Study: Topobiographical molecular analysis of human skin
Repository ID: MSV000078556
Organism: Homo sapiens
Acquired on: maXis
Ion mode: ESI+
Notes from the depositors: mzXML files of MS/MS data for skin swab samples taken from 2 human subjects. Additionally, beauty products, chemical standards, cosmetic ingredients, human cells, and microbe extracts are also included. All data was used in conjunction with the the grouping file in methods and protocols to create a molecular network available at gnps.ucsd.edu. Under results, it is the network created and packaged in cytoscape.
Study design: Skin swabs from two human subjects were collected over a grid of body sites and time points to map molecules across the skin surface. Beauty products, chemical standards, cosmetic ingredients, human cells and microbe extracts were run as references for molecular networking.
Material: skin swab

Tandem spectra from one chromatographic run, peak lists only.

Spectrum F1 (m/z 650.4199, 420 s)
133.0851:7 177.1100:12 200.7969:6 207.1428:6 309.2761:8 337.1016:7 338.1021:7 371.2221:8 553.4277:19 554.4366:9 570.4576:100 571.4600:43 572.4607:7 575.4098:40 623.4272:6 644.9385:6 645.4525:6 647.4218:7

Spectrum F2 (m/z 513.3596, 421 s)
224.0565:7 240.1496:7 245.1574:7 249.1424:7 255.2351:8 256.2338:9 328.2408:7 373.2024:7 389.2215:8 411.1900:8 415.2830:7 450.3600:8 475.2762:7 481.3505:10 494.3769:8 495.3603:9 511.3422:17 513.3543:100

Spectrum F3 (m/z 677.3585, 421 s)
133.0867:2 142.9397:4 283.1086:2 309.1245:3 337.1054:6 377.2637:3 469.3414:2 553.3669:2 557.4041:22 558.4068:7 559.4158:3 575.4119:3 576.4149:3 577.4231:3 597.4564:4 598.4692:3 675.4691:4 677.3511:100

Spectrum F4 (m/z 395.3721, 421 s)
105.0710:9 119.0856:9 131.0850:7 133.0860:24 145.1017:20 159.1158:8 173.1317:11 177.1115:9 183.2124:8 195.1229:73 196.1274:8 227.1797:9 255.2109:8 271.2617:6 297.2607:6 377.3257:69 378.3297:22 395.3669:100

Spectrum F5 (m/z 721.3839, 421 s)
239.0870:3 283.1125:5 283.2664:3 287.1484:2 309.1313:3 309.2822:5 331.1678:3 381.3018:3 421.2873:2 513.3798:3 601.4265:24 602.4294:11 603.4333:4 619.4415:4 620.4399:8 621.4445:6 641.4684:4 721.3763:100

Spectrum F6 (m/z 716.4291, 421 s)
133.0873:6 139.0533:2 187.1073:2 203.0202:2 211.0237:2 233.0702:3 238.8943:2 283.2639:3 309.2780:5 601.4258:9 615.4751:3 616.4906:4 619.4397:100 620.4412:40 621.4458:9 623.4553:2 641.4614:4 679.3938:2

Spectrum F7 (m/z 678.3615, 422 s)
177.1153:12 222.1514:12 239.0865:16 283.1687:14 287.1508:13 309.2821:14 366.1385:16 398.3270:12 401.2169:14 557.4027:100 558.4003:33 573.3995:12 597.4026:17 597.4562:21 598.4490:22 663.4594:21 675.4545:21 678.3539:68

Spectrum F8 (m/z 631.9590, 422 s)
133.0887:29 177.1107:14 207.7871:11 261.1100:27 377.2140:13 409.1285:19 410.1296:17 507.2059:15 553.4318:28 554.4341:13 585.3584:14 622.9313:16 623.4306:15 629.2363:100 629.3942:13 629.4464:10 630.2397:39 631.9506:73

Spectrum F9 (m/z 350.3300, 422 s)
98.1061:7 107.0703:11 113.0968:6 129.0691:6 129.9855:8 133.0856:42 137.1305:6 151.0970:100 183.2098:12 210.1870:7 212.1603:7 271.2638:10 275.2755:8 308.8966:7 331.1396:7 333.2993:56 334.3022:10 335.2977:11

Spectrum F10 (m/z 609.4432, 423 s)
133.0864:10 146.0924:6 163.0796:11 164.0810:7 177.1131:10 188.0931:6 221.1333:6 353.2452:6 395.3668:35 396.3676:11 481.6996:5 531.3893:11 593.4222:7 600.9305:6 603.9053:7 604.4113:7 606.4162:5 609.4361:100

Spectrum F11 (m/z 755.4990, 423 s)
95.0466:9 177.1117:9 227.0843:9 281.1783:9 281.2514:11 316.2321:9 325.2690:17 355.2921:9 391.1813:11 401.9819:10 427.2030:27 571.3385:9 596.2733:9 658.5061:87 659.5162:38 663.4628:100 743.9760:9 753.4529:12

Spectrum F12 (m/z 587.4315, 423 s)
124.0836:4 133.0865:15 177.1117:6 285.0989:4 325.2673:8 405.2333:5 535.3968:5 536.3795:5 564.8085:4 578.9097:6 579.4085:10 579.9124:12 580.4061:6 581.3882:7 584.3723:5 584.4595:5 585.3926:5 587.4244:100

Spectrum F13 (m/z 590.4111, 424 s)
107.0812:20 127.1496:12 221.1363:23 230.1594:13 303.1925:12 323.2566:13 333.1877:13 371.2346:13 411.3666:15 412.3675:15 541.3506:18 578.9044:31 579.4067:30 582.4069:16 587.4233:100 587.9238:56 588.3687:38 588.4276:34

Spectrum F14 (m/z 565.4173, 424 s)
124.0791:4 127.1451:4 133.0876:9 329.3019:5 333.1895:4 421.2449:3 514.3819:4 515.3753:3 516.8499:3 519.3320:3 519.8474:3 556.8984:23 557.0298:3 557.3971:19 557.8994:5 559.3724:8 562.5062:3 565.4109:100

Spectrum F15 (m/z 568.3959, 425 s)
133.0874:28 177.1100:11 243.1474:11 283.1858:15 285.2806:20 327.7600:11 548.4714:12 556.9015:39 557.3988:48 557.8966:16 558.4040:13 559.3777:31 559.8762:15 565.4113:100 565.9145:71 566.4141:77 566.6764:13 568.3904:92

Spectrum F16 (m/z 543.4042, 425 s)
133.0859:10 221.1377:7 243.1577:5 245.1355:6 329.3041:5 333.1797:5 377.2231:6 420.2496:6 492.3660:7 494.8392:5 534.8839:35 534.9460:4 535.3871:25 537.3633:10 537.8574:8 538.3561:5 540.3781:5 543.3969:100

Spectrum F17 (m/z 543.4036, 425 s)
102.0680:5 133.0869:11 177.1102:5 263.2366:4 296.1989:4 333.1922:5 428.2541:4 491.3674:4 510.0067:4 534.8837:53 535.3859:21 535.8872:15 536.3942:6 537.3612:18 537.8674:5 538.3633:4 541.3993:9 543.3983:100

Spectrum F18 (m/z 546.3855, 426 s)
133.0867:11 166.0887:10 177.1155:9 221.1391:10 265.1684:11 333.1880:8 375.2061:8 377.2166:11 439.2477:11 534.8842:30 535.3863:27 535.8878:10 537.3619:26 537.8689:12 538.3654:12 543.3964:100 543.8999:97 544.4006:56

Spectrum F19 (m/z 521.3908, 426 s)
109.1014:5 119.0878:5 125.0994:4 133.0853:15 177.1118:7 199.1241:5 417.2495:4 421.2397:4 482.1897:4 489.3508:6 512.8706:32 513.3734:34 513.8729:20 514.3739:9 515.3500:19 515.8521:9 518.3120:5 521.3848:100

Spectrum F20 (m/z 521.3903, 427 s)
133.0865:10 177.1137:7 199.1214:4 227.1617:7 230.1544:4 243.1589:3 285.2790:4 406.2499:5 414.7657:5 417.2386:6 489.3527:4 504.3578:4 512.8727:42 513.3733:34 513.8738:12 515.3498:14 515.8512:10 521.3848:100

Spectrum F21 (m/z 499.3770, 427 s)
117.0928:6 133.0861:18 276.1537:7 295.6894:7 329.3057:7 333.1957:6 349.7808:7 392.7511:12 395.2273:12 490.8594:69 491.3592:54 491.8624:16 493.3382:27 493.8411:15 494.3279:14 496.3477:6 497.3611:46 499.3723:100

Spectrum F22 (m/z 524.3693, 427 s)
125.0987:9 133.0872:16 187.1482:9 227.1688:10 243.1525:9 329.3069:10 406.2474:12 417.7471:9 512.8718:40 513.3718:40 513.8733:14 515.3456:34 515.8478:17 516.3594:10 521.3838:91 521.8854:75 522.3875:42 524.3647:100

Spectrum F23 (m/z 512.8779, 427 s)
109.1021:18 133.0883:33 237.2236:13 238.2188:16 255.2331:28 256.2393:19 371.7943:17 397.2695:29 406.2512:17 439.2823:19 455.3145:18 457.3834:22 479.3318:13 501.3430:20 501.8116:20 510.8474:13 511.3376:100 512.8715:36

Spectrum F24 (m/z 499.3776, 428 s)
133.0867:9 221.1427:7 256.2335:4 285.2793:5 333.1844:4 392.7527:11 393.2508:7 395.2304:3 482.3481:4 490.8580:100 491.3602:37 491.8645:14 492.3668:6 493.3369:25 493.8369:16 494.3398:8 496.3525:5 497.3600:43

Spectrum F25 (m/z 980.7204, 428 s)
105.0675:4 133.0834:9 171.1421:4 195.1437:4 271.1448:4 283.9087:4 289.1687:4 311.1581:5 325.1971:4 367.1740:4 386.3902:6 397.2010:5 507.1881:4 674.2270:6 681.6396:4 964.6788:5 976.5223:4 980.7098:100

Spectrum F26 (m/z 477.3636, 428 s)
109.1043:11 124.0792:14 133.0877:13 177.1114:26 232.1289:10 265.1675:10 362.2192:13 439.3475:9 457.2849:10 460.3343:15 468.8427:98 469.3477:89 469.8479:21 471.3238:64 471.8237:18 472.3300:9 475.3197:9 477.3580:100

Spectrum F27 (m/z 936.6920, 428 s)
91.0540:2 95.0466:2 227.1996:4 257.1930:2 273.1258:2 275.1304:2 352.3474:2 403.1343:3 412.2027:2 427.2123:4 443.3585:3 497.3553:3 618.3002:2 919.6545:5 920.6542:4 921.6488:2 928.5713:2 936.6848:100

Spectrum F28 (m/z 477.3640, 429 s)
102.0660:5 124.0858:6 133.0849:7 155.1015:5 285.2794:6 298.1672:7 362.2234:16 362.7179:7 370.7403:7 373.2133:6 460.3308:6 468.8470:100 469.3456:58 469.8492:23 471.3221:45 471.8249:25 472.3278:8 477.3587:78

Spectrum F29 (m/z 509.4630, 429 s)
95.0873:27 109.1015:24 125.0963:43 127.0801:28 133.0832:28 143.1058:100 153.1277:26 155.1078:30 219.2111:63 226.1474:24 237.2223:99 255.2320:93 307.2621:23 397.2687:43 455.3131:24 455.3542:26 473.4433:26 485.8141:23

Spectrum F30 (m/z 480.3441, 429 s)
133.0869:15 135.1153:17 155.1078:14 230.1571:12 329.1888:13 352.2520:14 444.3174:14 461.3440:15 468.8457:82 469.3487:31 469.8450:51 470.3516:36 471.3239:100 471.8227:59 472.3260:23 477.3587:76 477.8585:60 478.3602:19

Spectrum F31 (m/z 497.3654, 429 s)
106.0530:7 121.1006:6 161.0568:6 169.0871:6 177.1111:6 203.1335:7 221.1452:8 233.8965:6 283.1739:11 284.1787:7 384.2457:7 451.3633:9 452.3734:6 479.3987:6 482.3822:6 494.3381:6 495.3423:25 497.3596:100

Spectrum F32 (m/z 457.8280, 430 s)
133.0860:13 188.1033:11 243.1535:11 340.2097:13 340.7120:12 348.7202:11 351.2011:37 351.7025:13 446.8318:75 447.3325:51 447.8346:24 449.3103:100 449.8085:43 450.3162:22 450.8224:12 455.3462:62 455.8454:22 457.8223:97

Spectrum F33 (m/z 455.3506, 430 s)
127.1127:9 133.0876:9 177.1103:10 221.1373:9 285.2781:11 298.1696:9 340.7044:9 351.2005:11 351.6907:9 438.3107:13 446.8311:100 447.3333:54 447.8336:23 448.3377:13 449.3088:35 449.8055:21 453.3081:20 455.3459:50

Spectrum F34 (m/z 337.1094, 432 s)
97.9663:29 137.0327:37 152.0110:25 153.1234:25 161.1326:24 187.1481:28 197.1886:28 218.9906:25 224.0951:25 291.1870:36 293.1809:40 303.2578:23 311.1880:100 319.3117:35 321.3150:29 329.1990:49 335.2090:32

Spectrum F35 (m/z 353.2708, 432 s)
118.0810:2 135.1194:2 140.9988:2 149.0911:2 173.1337:2 185.0083:2 199.0290:4 219.0326:3 221.0963:2 239.0633:2 252.0726:2 272.1736:2 313.1778:3 313.3008:2 331.2155:3 334.3099:2 351.2548:2 353.2668:100

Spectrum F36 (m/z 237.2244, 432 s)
105.0329:7 107.0863:14 109.1006:13 111.0814:8 113.0996:8 121.0996:17 123.1168:20 125.0955:8 135.1157:20 143.0863:7 149.1314:13 150.1367:8 159.9687:8 163.1422:11 178.1662:7 219.2090:49 220.2166:15 237.2210:100

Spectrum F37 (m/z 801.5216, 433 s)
133.0861:2 142.9379:10 265.1628:2 285.2805:2 311.2927:2 329.3072:2 351.2856:1 391.2797:4 403.2682:2 467.2292:2 471.1502:2 471.2365:100 472.2380:24 473.2358:12 547.3976:3 548.4067:2 787.5784:10 788.5816:3

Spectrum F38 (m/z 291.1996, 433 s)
89.0393:2 90.0466:1 101.0382:2 102.0499:2 103.0539:5 105.0713:2 115.0523:2 118.0419:19 119.0476:1 131.0508:1 133.0660:26 134.0693:3 137.0607:1 161.0605:100 162.0638:12 179.0704:50 180.0744:6

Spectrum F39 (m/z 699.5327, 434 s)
133.0858:22 135.0840:12 177.1154:58 191.1078:28 221.1398:37 265.1574:14 269.2439:21 283.1755:28 283.2638:58 285.2777:23 309.1898:12 329.3065:26 459.2773:17 503.3076:13 683.4969:17 684.4866:13 697.4203:19 699.5273:100

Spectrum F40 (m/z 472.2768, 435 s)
121.1031:51 122.1051:79 133.1014:85 135.1171:62 143.1101:53 150.9809:60 153.0965:51 161.1313:85 189.0979:53 195.1228:100 203.1799:68 229.2104:51 245.1374:87 257.2345:55 277.1523:85 285.2423:74 314.2765:81 411.3232:87

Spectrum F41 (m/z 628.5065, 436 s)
133.0881:8 177.1110:7 221.1397:3 265.1620:3 283.2635:16 284.2628:5 285.2789:5 309.1920:3 311.2938:4 329.3052:5 415.2544:5 523.4153:2 611.4710:31 612.4750:11 613.4776:2 619.9105:3 622.8942:2 628.4990:100

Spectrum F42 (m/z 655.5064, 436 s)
133.0846:37 161.1194:20 177.1130:56 195.1261:15 221.1378:16 241.2533:16 265.1689:15 269.2461:15 283.1724:18 283.2633:46 285.2787:53 309.1930:16 311.2899:23 329.3055:35 459.2783:31 567.4546:16 653.9269:16 655.4980:100

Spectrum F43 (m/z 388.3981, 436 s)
91.0564:17 120.0836:9 122.1051:7 125.9576:7 133.1026:9 135.1194:8 137.1328:9 146.1082:9 239.2417:10 269.0439:8 298.0447:7 315.1830:8 316.0699:8 324.3265:9 331.0810:7 344.0596:8 386.3949:9 388.3962:100

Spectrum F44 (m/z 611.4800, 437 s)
133.0862:71 177.1119:73 221.1391:20 241.2540:18 269.2531:16 283.2651:66 284.2696:25 285.2807:43 311.2928:14 329.3042:15 371.2259:13 415.2604:26 416.2541:17 595.4382:17 600.3742:14 608.8895:16 609.3991:15 611.4742:100

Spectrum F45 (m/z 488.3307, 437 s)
133.0475:2 133.0865:4 135.1187:3 139.1095:2 139.1470:2 192.1475:3 195.1233:10 196.1318:2 231.1227:2 283.2622:2 285.2628:2 391.3423:100 392.3450:26 393.3486:4 408.3757:5 409.3651:2 485.3488:2 486.3557:2

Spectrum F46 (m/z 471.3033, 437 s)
95.0873:3 105.0705:6 109.0699:4 119.0858:4 133.0868:7 134.0861:4 177.1161:9 195.1227:32 227.2161:4 285.2765:7 286.2819:6 347.3077:4 391.3423:100 392.3464:22 393.3462:10 409.1975:4 435.3199:4 457.3699:4

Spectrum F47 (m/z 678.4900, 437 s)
109.1007:13 126.0669:13 161.0947:19 177.1116:23 258.1855:19 265.1642:18 268.2650:15 283.2635:20 294.1803:14 311.2935:45 337.1106:14 365.1323:15 409.1004:14 481.2574:15 675.4714:14 675.5454:18 675.9465:14 678.4861:100

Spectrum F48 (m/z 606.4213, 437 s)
133.0835:12 146.0937:16 188.1097:8 243.1506:10 251.2715:9 283.2625:100 284.2658:31 311.2888:10 351.2138:10 457.3529:9 516.0289:10 597.8972:16 598.0467:9 598.4047:25 598.4379:13 603.3863:12 603.4224:11 604.0712:9

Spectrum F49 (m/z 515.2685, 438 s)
107.0887:2 142.9402:6 144.9258:2 199.1270:2 204.0640:2 211.1335:2 314.2884:2 371.2620:3 382.2790:3 397.2733:5 398.2802:5 411.2996:2 436.3958:3 453.2997:2 454.3150:4 455.3116:4 513.3550:21 515.2629:100

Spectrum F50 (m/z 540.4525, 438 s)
133.0869:16 177.1133:15 221.1390:8 239.1505:5 283.1765:3 285.2771:13 286.2797:5 327.2014:23 328.2057:7 329.3032:8 373.3304:4 413.3256:6 417.3675:3 479.3902:4 523.4215:100 524.4249:37 525.4299:7 540.4470:79

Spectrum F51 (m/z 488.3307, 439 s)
124.9901:4 133.0856:3 144.0750:2 159.1149:2 177.1114:2 195.1218:13 225.2231:4 243.2331:2 285.2755:2 299.2586:2 391.3414:100 392.3454:34 393.3495:4 408.3674:10 409.3657:2 437.3353:3 453.3327:3 485.3503:2

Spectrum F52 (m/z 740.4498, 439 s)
105.0336:6 171.1409:3 182.1000:2 204.0821:15 232.0766:100 233.0795:19 250.0867:64 251.0900:13 311.2948:2 362.2118:26 363.2134:6 379.2369:14 379.2811:6 380.2410:3 384.1927:54 385.1917:2 402.2025:3 561.7881:2

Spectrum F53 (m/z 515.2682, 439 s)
95.0873:2 142.9393:7 311.1369:2 329.2502:2 347.2515:3 381.2726:4 397.2650:7 398.2780:4 411.2974:3 411.3125:3 454.3137:3 455.3142:5 456.3146:3 495.3833:2 497.3368:2 512.3397:3 513.3527:27 515.2622:100

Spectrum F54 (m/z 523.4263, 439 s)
125.0963:22 127.1503:14 133.0859:100 151.1144:14 165.1308:12 177.1116:33 197.2251:13 221.1393:27 245.2259:15 263.2361:29 265.1642:13 269.2491:27 283.2613:54 285.2792:31 286.2816:14 327.2020:53 329.3029:13 523.4214:56

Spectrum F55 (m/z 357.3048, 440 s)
105.0352:10 107.0857:15 109.1039:10 121.1042:9 135.1171:26 149.1299:9 163.0768:18 164.0733:9 173.1311:13 200.0932:9 247.2412:39 265.2527:100 266.2547:26 321.2879:13 339.2910:43 340.2928:10 355.2591:33 357.3057:10

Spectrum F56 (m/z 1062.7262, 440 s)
135.1125:6 141.1138:11 212.9951:6 225.2306:6 269.1580:6 276.0710:6 283.2643:100 284.2659:26 391.1970:6 515.2612:16 694.8089:6 874.5889:6 875.0535:6 875.5447:6 877.0446:11 1045.6802:10 1046.6759:8 1062.7130:91

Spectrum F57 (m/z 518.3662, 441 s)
149.1349:7 249.2210:10 254.1413:7 274.1388:7 283.2643:100 284.2676:20 377.2772:7 399.2810:8 507.4972:7 509.8445:34 510.3539:19 510.8427:8 512.3271:15 512.8204:9 515.2626:18 515.3719:18 516.3708:8 518.3630:62

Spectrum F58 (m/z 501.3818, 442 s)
99.0458:4 124.0814:2 193.0083:2 203.1251:2 230.1174:2 240.2391:3 250.0880:2 283.2620:19 284.1783:2 284.2654:4 285.2748:2 376.2700:2 481.3951:3 498.2950:4 498.3552:3 498.7989:2 499.3717:3 501.3770:100

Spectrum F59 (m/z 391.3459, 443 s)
107.0695:16 127.1461:9 133.0860:100 135.1179:8 151.0970:10 152.1042:7 167.0356:11 177.1131:45 195.1238:100 196.1279:24 241.2540:9 251.0457:13 273.0404:8 288.1351:9 295.2586:11 347.3108:15 389.1241:18 391.3434:73

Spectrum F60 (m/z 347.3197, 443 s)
89.0606:7 117.0937:10 127.1452:8 127.1631:8 133.0849:54 134.0901:11 151.0974:100 152.0986:12 172.1046:9 183.2091:10 197.2271:12 199.1439:9 241.2485:16 305.2421:8 312.2110:9 331.2627:10 333.2955:8 347.3203:14

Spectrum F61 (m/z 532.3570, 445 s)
119.0857:6 133.0863:3 167.0665:4 239.1496:6 285.2773:3 313.2145:7 314.2190:6 327.2279:3 354.2478:3 435.2994:3 435.3683:100 436.3691:30 437.3733:4 452.3947:33 453.3983:12 457.3519:3 529.3487:16 530.3528:7

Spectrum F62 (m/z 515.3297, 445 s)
124.9878:7 133.0862:13 177.1144:12 217.1225:8 239.1498:33 240.1529:7 249.1471:7 283.2671:9 331.2158:8 397.2728:25 398.2743:9 435.3667:100 436.3715:22 439.2806:14 455.3150:28 456.3151:12 512.3362:6 513.3539:85

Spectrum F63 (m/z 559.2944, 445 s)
117.0908:1 142.9390:6 145.0887:1 177.1193:2 243.1220:2 280.1893:1 309.2775:5 310.2850:2 311.2909:1 347.2571:2 349.1772:2 391.2770:2 435.3078:1 439.3387:2 455.3358:2 480.4240:2 557.3726:1 559.2883:100

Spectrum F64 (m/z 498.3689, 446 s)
245.1436:13 283.2638:71 284.2651:16 333.1835:11 348.7519:10 381.2781:31 461.3690:19 465.3232:12 489.8503:47 490.3448:16 490.8516:15 492.3265:18 492.8352:24 495.3429:28 496.3501:28 496.4177:23 496.4713:22 498.3659:100

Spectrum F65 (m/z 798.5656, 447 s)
239.1557:6 265.1903:7 283.2633:100 284.2650:20 285.2787:8 311.2938:13 312.2988:6 432.7604:6 453.3101:6 781.5348:28 782.5320:18 783.5349:6 784.5316:7 794.5673:26 795.5681:43 795.8430:7 796.5699:19 798.5593:90

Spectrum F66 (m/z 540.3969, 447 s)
111.0762:4 121.0982:6 123.0428:5 133.0851:5 137.1329:6 139.0721:6 251.2388:9 255.2336:4 256.2407:4 306.1956:5 309.2823:4 398.2518:4 457.3498:100 458.3544:50 459.3573:12 505.3472:4 537.3449:5 540.3928:29

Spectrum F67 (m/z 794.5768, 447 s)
99.0478:6 107.0834:4 119.0922:4 173.1582:4 209.1594:4 229.2105:4 234.1126:4 283.2627:28 284.2633:4 331.2013:5 447.2920:4 781.5304:12 782.5433:4 790.6202:9 791.6213:4 792.5206:4 792.8605:6 794.5695:100

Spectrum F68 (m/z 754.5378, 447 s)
99.0452:5 109.1049:4 123.0428:5 173.1521:12 177.1111:8 199.0996:5 217.1998:4 221.1424:6 283.2639:100 284.2656:22 285.2738:5 311.2899:6 365.1378:7 469.7836:6 677.4937:5 737.5044:23 738.5082:17 754.5281:61

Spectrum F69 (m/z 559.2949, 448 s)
142.9396:6 177.1153:3 221.1369:2 283.1788:2 309.2805:6 325.2007:2 327.1430:2 347.2562:2 455.3368:3 456.3419:2 479.3308:3 479.3943:12 480.4034:3 481.4124:2 521.3469:2 556.3892:2 557.3794:2 559.2877:100

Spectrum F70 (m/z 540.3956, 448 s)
94.0742:9 96.0923:10 101.0637:9 113.0587:9 121.0988:12 145.1102:9 177.1099:10 209.1536:11 252.2487:10 306.1953:12 327.1995:13 449.5505:11 457.3494:100 458.3533:71 459.3562:15 508.0034:9 538.3734:9 540.3917:38

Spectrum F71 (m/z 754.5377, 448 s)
138.9689:11 139.0932:11 148.0854:10 177.1151:16 205.1476:10 215.0602:10 232.1970:10 283.2641:100 284.2649:33 329.1926:10 329.9180:10 337.1091:19 737.4987:26 738.5049:22 751.4820:11 751.5647:12 752.9473:16 754.5264:45

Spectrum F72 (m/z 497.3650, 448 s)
82.0386:5 149.1359:5 171.1387:6 239.1470:8 245.1353:7 255.2314:7 283.1727:7 285.2797:9 286.2848:8 329.2992:8 381.2802:5 382.2770:6 413.3018:5 439.3185:9 479.3951:37 480.3981:21 495.3417:24 497.3605:100

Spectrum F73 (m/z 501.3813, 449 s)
109.1049:2 161.0998:2 188.1014:2 199.1243:2 214.1603:2 215.1273:2 264.1682:2 299.8166:2 309.2761:3 345.2519:2 365.2908:2 441.3181:2 483.3827:2 498.3595:7 499.3256:5 499.3706:15 499.4452:2 501.3771:100

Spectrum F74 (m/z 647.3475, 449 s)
142.9408:6 195.0615:4 239.0831:3 262.1879:2 265.1003:3 281.0951:2 283.2640:5 287.1504:2 371.2426:2 382.8663:2 484.3625:3 527.3915:19 528.3909:7 543.3840:3 567.3947:3 568.3768:3 645.4296:3 647.3425:100
